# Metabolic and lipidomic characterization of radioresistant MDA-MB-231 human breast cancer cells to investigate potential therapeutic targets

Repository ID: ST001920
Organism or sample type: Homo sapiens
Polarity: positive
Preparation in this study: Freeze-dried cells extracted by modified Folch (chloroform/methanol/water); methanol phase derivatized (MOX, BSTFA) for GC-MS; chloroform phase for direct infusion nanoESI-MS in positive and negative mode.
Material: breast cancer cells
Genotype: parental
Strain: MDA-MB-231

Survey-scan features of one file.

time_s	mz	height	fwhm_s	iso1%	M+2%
44	615.0	2.1e4	5	-	-
44	836.1	1.8e4	9	-	-
44	812.8	1.8e4	17	63	-
44	752.5	1.8e4	2	-	-
44	522.7	1.7e4	3	-	-
44	816.5	2.7e4	9	-	-
44	815.6	2.4e4	5	-	-
44	774.6	2.2e4	9	-	-
44	719.4	1.7e4	7	-	-
44	959.6	1.6e4	1	-	-
44	721.5	2.0e4	2	-	-
44	686.1	1.8e4	8	-	-
44	893.4	1.8e4	1	81	-
44	1033.2	1.7e4	5	-	-
44	775.0	2.1e4	13	-	-
44	822.1	1.9e4	5	-	-
44	1034.8	1.8e4	2	-	-
44	1007.2	1.7e4	3	74	-
44	799.3	1.7e4	1	-	-
44	508.7	2.5e4	3	-	-
44	1169.5	2.3e4	5	-	-
44	1014.7	2.2e4	6	-	-
44	532.5	2.2e4	2	-	-
44	627.1	2.1e4	4	-	-
44	843.8	1.8e4	1	-	-
45	835.7	2.0e4	5	-	-
45	1046.5	2.0e4	1	-	-
45	693.7	1.8e4	1	-	-
45	985.2	2.5e4	4	-	-
45	1071.0	1.8e4	2	91	-
45	676.1	1.7e4	6	-	-
45	1156.9	1.7e4	1	-	-
45	763.3	1.6e4	6	-	-
45	610.9	3.4e4	5	-	-
45	563.6	2.7e4	1	-	-
45	721.5	2.6e4	2	-	-
45	769.4	2.5e4	7	-	-
45	1036.4	2.3e4	6	-	-
45	750.5	2.2e4	2	-	-
45	825.9	1.7e4	11	-	-
45	704.5	2.8e4	6	58	-
45	592.9	2.7e4	8	-	-
45	564.3	2.5e4	9	-	-
45	821.2	2.2e4	7	-	-
45	772.7	1.9e4	7	-	-
45	773.4	1.8e4	4	-	-
45	817.0	3.4e4	6	-	-
45	532.2	3.3e4	10	-	-
45	810.8	2.9e4	2	-	-
45	797.3	2.1e4	1	-	-
45	826.5	1.9e4	2	-	-
45	1034.4	1.8e4	3	-	-
45	812.7	1.6e4	5	-	-
45	562.7	3.2e4	2	-	-
45	758.1	2.9e4	2	-	-
45	791.0	2.0e4	9	-	-
45	1041.7	1.8e4	12	-	-
45	759.4	3.1e4	3	-	-
45	768.4	2.4e4	6	-	-
45	807.7	2.0e4	2	-	-
45	986.4	1.9e4	4	-	-
45	613.6	1.9e4	3	-	-
45	1075.5	1.8e4	1	-	-
45	1090.1	1.8e4	1	-	-
45	1082.7	1.6e4	1	-	-
45	774.8	2.6e4	12	-	-
45	704.6	2.0e4	6	-	-
45	632.8	1.7e4	6	-	-
45	766.4	1.7e4	5	-	-
45	810.4	2.9e4	5	61	-
45	706.6	2.7e4	2	73	-
45	585.1	2.3e4	4	53	-
45	706.2	2.3e4	3	-	-
45	687.6	2.1e4	3	70	-
45	814.6	2.0e4	8	-	-
45	734.0	2.0e4	2	-	-
45	920.8	1.8e4	2	-	-
45	772.7	1.7e4	6	-	-
45	828.8	1.6e4	4	-	-
46	748.5	2.5e4	13	-	-
46	626.4	1.9e4	7	-	-
46	836.8	1.6e4	6	-	-
46	718.5	2.7e4	4	-	-
46	794.5	2.1e4	12	-	-
46	825.0	1.9e4	5	-	-
46	1072.2	1.6e4	10	-	-
46	1035.6	2.4e4	13	-	-
46	798.8	2.2e4	13	-	-
46	686.2	1.7e4	7	-	-
46	1015.2	1.7e4	4	-	-
46	945.0	1.6e4	3	-	-
46	684.0	2.4e4	5	-	-
46	730.6	2.1e4	7	-	-
46	504.6	2.0e4	6	-	-
46	833.3	2.0e4	5	-	-
46	806.2	1.7e4	2	-	-
46	766.6	1.6e4	1	-	-
46	607.5	2.1e4	5	-	-
46	733.2	2.1e4	2	-	-
46	985.3	2.1e4	14	-	-
46	1059.1	2.0e4	1	-	-
46	777.2	1.8e4	3	-	-
46	579.0	3.4e4	5	-	-
46	808.5	2.7e4	5	-	-
46	1168.2	2.4e4	10	75	-
46	608.4	2.2e4	5	-	-
46	792.4	2.0e4	8	-	-
46	676.1	1.7e4	5	-	-
46	780.5	1.6e4	8	-	-
46	1010.3	3.5e4	3	-	-
46	610.3	2.4e4	2	-	-
46	747.0	2.3e4	1	-	-
46	1168.6	2.2e4	7	82	-
46	747.6	2.0e4	3	-	-
46	720.0	1.7e4	3	-	-
46	533.2	1.6e4	6	-	-
46	703.5	2.5e4	8	-	-
46	721.4	2.0e4	2	-	-
46	843.1	1.7e4	4	-	-
47	576.6	2.5e4	5	-	-
47	904.2	2.0e4	2	-	-
47	810.6	2.0e4	1	-	-
47	1088.9	1.8e4	2	-	-
47	1024.6	1.7e4	2	-	-
47	733.6	3.4e4	5	-	-
47	1009.2	3.4e4	4	-	-
47	800.2	3.2e4	3	-	-
47	508.8	1.9e4	1	-	-
47	1167.9	1.8e4	4	-	-
47	670.1	1.7e4	2	-	-
47	817.2	3.0e4	15	-	-
47	1073.1	1.9e4	1	-	-
47	809.4	1.9e4	11	-	-
47	615.0	1.8e4	6	-	-
47	831.9	1.8e4	9	-	-
47	844.1	1.7e4	5	-	-
47	630.8	1.7e4	4	-	-
47	796.8	2.4e4	28	-	-
47	592.9	2.4e4	10	-	-
47	943.8	1.9e4	5	-	-
47	625.2	1.9e4	4	-	-
47	811.8	1.8e4	5	-	-
47	480.7	1.7e4	3	-	-
47	750.3	1.7e4	8	-	-
47	762.5	3.3e4	10	-	-
47	748.4	2.5e4	8	-	-
47	1062.6	2.2e4	2	-	-
47	522.8	2.1e4	6	-	-
47	783.5	2.5e4	10	-	-
47	1034.1	2.2e4	1	-	-
47	1035.5	2.1e4	1	-	-
47	1033.8	2.0e4	4	-	-
47	565.3	1.7e4	6	-	-
47	792.9	1.6e4	5	-	-
47	782.6	3.3e4	6	67	-
47	706.4	2.2e4	4	-	-
47	790.5	2.1e4	1	-	-
47	537.2	1.8e4	3	-	-
47	734.5	3.1e4	3	-	-
47	896.2	2.6e4	4	-	-
47	1039.5	1.9e4	6	-	-
47	1032.9	1.7e4	5	-	-
47	1169.9	1.6e4	2	-	-
48	782.8	2.7e4	1	-	-
48	812.5	2.3e4	3	-	-
48	626.8	1.8e4	6	-	-
48	532.2	3.4e4	6	-	-
48	816.7	3.1e4	4	-	-
48	896.0	2.7e4	4	-	-
48	609.0	2.6e4	12	-	-
48	770.5	2.0e4	11	-	-
48	677.0	2.0e4	7	-	-
48	590.9	1.9e4	3	-	-
48	1037.5	1.9e4	2	-	-
48	832.1	1.8e4	3	-	-
48	601.3	1.8e4	2	-	-
48	776.2	1.7e4	8	-	-
48	594.3	2.6e4	2	-	-
48	721.3	2.6e4	6	-	-
48	1033.3	2.4e4	4	-	-
48	703.5	2.3e4	6	-	-
48	562.6	2.3e4	3	-	-
48	687.2	2.3e4	9	-	-
48	598.8	2.2e4	6	-	-
48	586.2	2.1e4	3	-	-
48	668.1	1.8e4	4	-	-
48	895.0	1.7e4	2	-	-
48	592.5	3.1e4	1	-	-
48	704.5	2.3e4	4	-	-
48	795.5	2.0e4	6	-	-
48	814.3	2.0e4	6	-	-
48	597.8	1.7e4	7	-	-
48	580.0	1.7e4	5	-	-
48	1042.3	2.5e4	3	-	-
48	944.2	2.3e4	5	-	-
48	823.1	2.0e4	7	-	-
48	896.5	2.5e4	9	-	-
48	719.7	1.7e4	1	-	-
48	684.2	2.5e4	5	-	-
48	784.1	2.2e4	2	-	-
48	1044.1	2.2e4	3	-	-
48	776.4	1.8e4	3	-	-
48	826.6	1.7e4	8	-	-
48	832.8	1.7e4	2	-	-
48	1085.8	1.7e4	5	-	-
48	719.6	2.8e4	5	-	-
48	625.2	1.8e4	1	-	-
48	805.9	1.7e4	3	-	-
48	600.8	1.6e4	6	-	-
49	1009.9	3.1e4	7	-	-
49	1036.3	2.0e4	3	-	-
49	1043.9	2.0e4	1	-	-
49	627.0	1.9e4	2	-	-
49	823.5	1.7e4	4	-	-
49	720.0	2.7e4	1	-	-
49	824.7	2.4e4	4	-	-
49	984.3	1.8e4	4	-	-
49	794.0	1.6e4	1	-	-
49	774.8	2.4e4	10	-	-
49	1034.9	1.9e4	2	-	-
49	813.5	1.8e4	8	-	-
49	831.0	1.6e4	4	-	-
49	734.7	2.9e4	1	-	-
49	585.3	2.7e4	2	-	-
49	783.7	2.4e4	6	-	-
49	815.0	2.3e4	1	-	-
49	686.1	2.1e4	5	-	-
49	607.7	1.8e4	4	-	-
49	768.5	2.7e4	8	61	-
49	835.8	1.6e4	8	-	-
49	1035.7	2.9e4	3	-	-
49	564.3	2.8e4	2	-	-
49	799.5	2.0e4	7	-	-
49	1037.2	1.9e4	6	66	-
49	762.2	2.9e4	8	-	-
49	783.5	2.2e4	2	-	-
49	625.0	2.2e4	7	-	-
49	615.0	1.9e4	10	-	-
49	735.7	1.8e4	5	-	-
49	592.1	1.8e4	6	-	-
49	944.6	1.8e4	1	-	-
49	794.8	1.7e4	4	-	-
49	793.2	1.7e4	4	-	-
49	687.5	1.6e4	5	-	-
49	532.3	3.2e4	2	-	-
49	791.1	2.7e4	1	-	-
49	794.5	2.1e4	8	-	-
49	1168.6	2.0e4	3	-	-
50	593.1	2.5e4	4	-	-
50	1168.3	2.5e4	7	-	-
50	943.9	2.0e4	3	-	-
50	1057.0	2.0e4	2	-	-
50	986.2	1.9e4	4	-	-
50	613.0	1.8e4	7	-	-
50	793.4	1.8e4	8	-	-
50	773.6	1.7e4	2	-	-
50	769.6	1.7e4	2	-	-
50	836.6	1.7e4	1	-	-
50	1054.1	1.7e4	2	-	-
50	734.6	3.5e4	4	-	-
50	706.5	2.5e4	7	-	-
50	812.4	2.1e4	6	-	-
50	763.5	1.8e4	8	-	-
50	1035.9	1.8e4	2	-	-
50	679.9	1.7e4	1	-	-
50	843.3	1.6e4	4	-	-
50	718.7	2.3e4	1	-	-
50	784.0	2.1e4	1	-	-
50	790.9	1.9e4	4	-	-
50	596.8	1.6e4	3	-	-
50	610.4	2.9e4	6	-	-
50	895.0	2.6e4	2	-	-
50	718.5	2.5e4	6	-	-
50	564.8	1.7e4	2	-	-
50	615.3	1.7e4	1	-	-
50	757.9	2.6e4	2	-	-
50	685.0	2.3e4	6	-	-
50	747.2	1.8e4	1	-	-
50	777.3	1.6e4	3	-	-
50	704.4	2.6e4	5	-	-
50	828.4	2.5e4	2	-	-
50	813.6	2.5e4	1	-	-
50	688.5	2.1e4	4	-	-
50	1035.5	2.0e4	5	-	-
50	641.0	1.8e4	7	-	-
50	1042.1	1.7e4	2	74	-
50	807.4	1.6e4	9	-	-
50	747.6	1.9e4	2	-	-
50	834.0	1.9e4	10	-	-
50	675.7	1.6e4	3	-	-
50	782.5	3.5e4	9	-	-
50	772.5	2.3e4	10	-	-
50	733.2	2.1e4	2	-	-
50	577.6	1.7e4	2	-	-
51	1010.0	2.7e4	5	-	-
51	1036.9	2.5e4	3	-	-
51	806.6	2.5e4	4	-	-
51	1070.5	2.0e4	10	-	-
51	820.0	3.4e4	1	-	-
51	576.9	2.3e4	4	-	-
51	797.0	2.0e4	5	-	-
51	537.2	1.8e4	5	-	-
51	688.1	1.7e4	5	-	-
51	594.6	3.3e4	2	-	-
51	815.0	2.1e4	8	-	-
51	1072.4	2.0e4	4	-	-
51	766.6	1.8e4	2	-	-
51	607.0	1.9e4	7	-	-
51	641.0	1.8e4	2	-	-
51	671.4	1.8e4	10	-	-
51	810.3	1.8e4	3	-	-
51	822.6	2.4e4	7	-	-
51	1169.4	2.2e4	3	-	-
51	1034.3	2.1e4	10	-	-
51	734.1	2.0e4	1	-	-
51	679.9	1.9e4	3	-	-
51	1015.8	1.7e4	1	-	-
51	642.0	1.6e4	6	-	-
51	626.3	1.6e4	7	-	-
51	762.4	3.3e4	10	-	-
51	747.5	2.4e4	2	-	-
51	744.5	2.3e4	6	58	-
51	718.4	2.3e4	5	-	-
51	780.5	2.1e4	4	-	-
51	822.5	1.8e4	1	-	-
51	742.4	1.6e4	4	-	-
51	814.7	2.3e4	13	-	-
51	533.2	1.9e4	3	-	-
51	600.4	1.8e4	3	-	-
51	599.2	1.7e4	1	62	-
51	1069.7	1.7e4	1	75	-
51	675.9	1.7e4	1	-	-
51	808.7	2.5e4	2	-	-
51	895.5	2.4e4	2	-	-
51	808.7	2.4e4	7	-	-
51	832.2	2.0e4	10	-	-
51	1037.8	1.9e4	8	-	-
51	783.9	1.8e4	3	-	-
51	769.4	1.7e4	6	-	-
51	1169.6	1.7e4	3	-	-
52	686.2	2.7e4	3	-	-
52	828.5	2.1e4	5	-	-
52	1039.3	1.9e4	3	105	-
52	522.5	1.8e4	4	-	-
52	945.0	1.7e4	2	-	-
52	730.6	1.7e4	5	-	-
52	825.2	2.3e4	6	-	-
52	718.2	2.2e4	5	-	-
52	790.2	2.4e4	6	-	-
52	585.5	2.1e4	2	-	-
52	766.4	1.8e4	4	-	-
52	607.5	1.7e4	5	-	-
52	734.7	3.2e4	2	-	-
52	706.6	3.1e4	3	-	-
52	562.6	2.6e4	1	-	-
52	1035.9	2.6e4	4	94	-
52	790.3	2.5e4	9	61	-
52	598.9	2.5e4	4	-	-
52	687.5	2.2e4	18	-	-
52	835.2	2.0e4	3	82	-
52	832.1	1.9e4	4	-	-
52	626.5	1.8e4	7	-	-
52	826.7	1.7e4	1	-	-
52	480.7	1.7e4	6	-	-
52	550.3	1.7e4	2	-	-
52	1059.3	1.6e4	1	-	-
52	805.1	3.0e4	5	71	-
52	834.7	2.5e4	5	-	-
52	816.5	2.4e4	3	-	-
52	812.5	2.2e4	7	62	-
52	944.7	2.1e4	3	-	-
52	1038.3	1.7e4	5	-	-
52	615.3	1.6e4	1	-	-
52	785.7	3.4e4	1	-	-
52	792.6	2.6e4	9	-	-
52	718.8	2.0e4	0	-	-
52	627.2	2.0e4	8	-	-
52	777.0	1.8e4	7	-	-
52	1040.8	1.7e4	2	-	-
52	749.4	1.6e4	4	-	-
52	608.9	2.9e4	9	-	-
52	731.9	2.2e4	3	-	-
52	822.2	2.1e4	3	-	-
52	840.9	2.1e4	1	51	-
52	624.9	2.0e4	12	-	-
52	1035.7	2.0e4	1	-	-
52	768.5	3.0e4	5	-	-
52	796.1	2.5e4	15	-	-
52	575.9	1.8e4	4	-	-
52	985.1	1.7e4	2	-	-
53	595.3	2.8e4	1	-	-
53	749.6	1.9e4	1	-	-
53	1072.7	1.6e4	4	81	-
53	1055.5	1.6e4	4	-	-
53	782.2	2.4e4	3	-	-
53	579.7	2.2e4	8	-	-
53	744.4	2.0e4	5	-	-
53	842.2	2.0e4	1	-	-
53	1064.7	1.8e4	2	-	-
53	1034.1	1.6e4	6	-	-
